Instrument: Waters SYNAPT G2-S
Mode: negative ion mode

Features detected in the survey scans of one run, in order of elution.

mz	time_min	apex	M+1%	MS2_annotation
343.172	6.99	1.5e3	-
528.254	7.05	1.4e5	27
550.235	7.05	2.1e4	27
391.191	7.05	1.7e4	20
345.151	7.05	1.6e4	22
287.609	7.05	1.6e4	27
288.615	7.05	1.5e4	31
461.232	7.05	1.2e4	24
627.362	7.05	1.2e4	34
369.150	7.05	8.8e3	-
493.200	7.05	7.5e3	-
297.178	7.05	4.2e3	-
413.136	7.05	4.1e3	-
487.246	7.05	4.0e3	-
483.212	7.05	2.6e3	-
443.222	7.05	2.5e3	33
238.075	7.05	1.6e3	-
495.251	7.05	1.6e3	-
493.235	7.05	1.5e3	-
465.241	7.13	2.5e5	25
539.239	7.13	1.2e5	27
413.211	7.13	3.5e4	21
533.226	7.13	2.2e4	25
561.221	7.13	1.8e4	-
607.336	7.13	5.5e3	31
437.135	7.13	3.2e3	-
253.142	7.13	1.8e3	-
419.221	7.13	1.7e3	25
211.133	7.13	1.6e3	-
509.266	7.19	3.0e4	-
455.220	7.19	1.3e4	23
655.392	7.19	4.7e3	40
577.250	7.19	4.1e3	33
439.152	7.19	3.0e3	-
245.065	7.19	2.1e3	-
637.311	7.19	1.4e3	-
410.193	7.19	1.4e3	-
369.169	7.25	1.4e5	17
471.234	7.25	1.2e5	-
448.299	7.25	2.7e4	-
510.243	7.25	1.9e4	33
473.234	7.25	9.5e3	-
553.291	7.25	7.9e3	-
421.220	7.25	4.4e3	32
185.117	7.25	2.2e3	-
501.224	7.25	1.7e3	-
517.291	7.25	1.6e3	-
621.313	7.25	1.4e3	-
446.284	7.33	2.0e5	-
514.269	7.33	2.4e4	31
467.257	7.33	2.2e4	-
224.060	7.33	4.1e3	31
444.267	7.33	3.1e3	31
489.262	7.39	1.6e4	-
255.158	7.39	2.9e3	-
395.202	7.47	2.3e4	24
335.183	7.47	4.0e3	-
463.188	7.47	3.6e3	22
243.158	7.47	2.7e3	-
445.236	7.47	1.5e3	-
512.259	7.53	1.2e5	29
534.241	7.53	1.6e4	34
255.628	7.53	4.4e3	-
441.205	7.53	4.2e3	33
607.337	7.60	3.5e3	-
523.246	7.60	1.6e3	-
393.186	7.66	3.0e3	-
491.278	7.66	1.5e3	-
373.182	7.72	1.7e3	-
325.180	7.80	2.6e4	20
315.250	7.80	1.7e3	-
393.166	7.80	1.4e3	30
621.316	7.86	4.3e4	-
397.218	7.86	1.3e4	28
293.176	7.86	7.9e3	15
288.616	7.86	6.3e3	43
279.612	7.86	2.7e3	50
465.203	7.86	2.0e3	-
411.196	7.94	7.1e3	-
479.221	8.07	4.3e3	-
447.231	8.13	4.3e3	-
455.240	8.19	7.5e3	-
525.245	8.19	1.5e3	-
315.251	8.32	2.6e3	-
251.130	8.60	1.9e3	-
295.225	8.60	1.8e3	-
299.256	9.12	1.9e4	20
367.241	9.12	3.0e3	-
265.146	9.20	2.7e3	18
339.196	9.26	1.9e4	23
194.905	9.47	2.6e3	-
116.929	9.53	2.1e4	-
117.929	9.53	2.4e3	-
307.191	9.53	2.0e3	21
216.853	9.53	1.5e3	17
327.123	9.59	1.7e4	-
271.225	9.59	2.6e3	-
299.257	9.67	2.3e3	-
431.186	9.67	1.7e3	39
274.883	9.73	2.2e3	20
342.869	9.73	1.7e3	-
337.201	9.73	1.7e3	23
238.834	9.81	1.7e3	24
341.139	9.87	2.1e3	-
200.858	9.95	2.0e3	-
100.934	10.00	6.7e3	-
144.923	10.00	4.3e3	17
355.153	10.14	3.1e4	26
265.146	10.34	2.7e4	13
333.131	10.34	1.4e3	-
297.150	10.42	1.2e4	17
409.304	10.67	3.4e3	-
383.184	10.75	3.2e4	-
321.171	12.28	3.4e3	20
379.151	12.81	3.2e3	25
311.165	12.86	4.5e4	18	C17H27O3S-
309.170	12.94	5.2e3	17
136.891	13.08	1.4e3	-
134.894	13.14	3.5e3	-
248.958	13.27	2.9e4	-
112.985	13.27	2.5e4	-
180.972	13.27	9.2e3	3
332.917	13.27	7.9e3	7
264.932	13.27	4.8e3	-
788.750	13.27	3.8e3	-
636.806	13.27	3.6e3	-
416.876	13.27	3.3e3	11
568.821	13.27	3.0e3	13
720.765	13.27	2.9e3	-
348.891	13.27	2.6e3	-
500.835	13.27	1.9e3	-
652.778	13.27	1.8e3	-
325.180	13.41	3.1e3	22
134.865	13.47	3.0e3	-
132.868	13.47	2.6e3	-
194.904	13.47	1.9e3	-
116.928	13.55	3.8e4	-
117.928	13.55	4.4e3	-
288.616	13.55	2.2e3	-
280.619	13.61	1.7e3	-
145.930	13.74	1.6e4	5
235.924	13.74	8.5e3	7
352.849	13.74	6.5e3	11
101.941	13.74	5.3e3	5
262.856	13.74	2.2e3	-
307.852	13.74	1.6e3	28
420.834	13.80	4.0e3	13
151.923	13.80	3.5e3	-
356.826	13.80	2.5e3	21
424.811	13.88	1.9e3	15
240.903	13.94	1.5e3	-
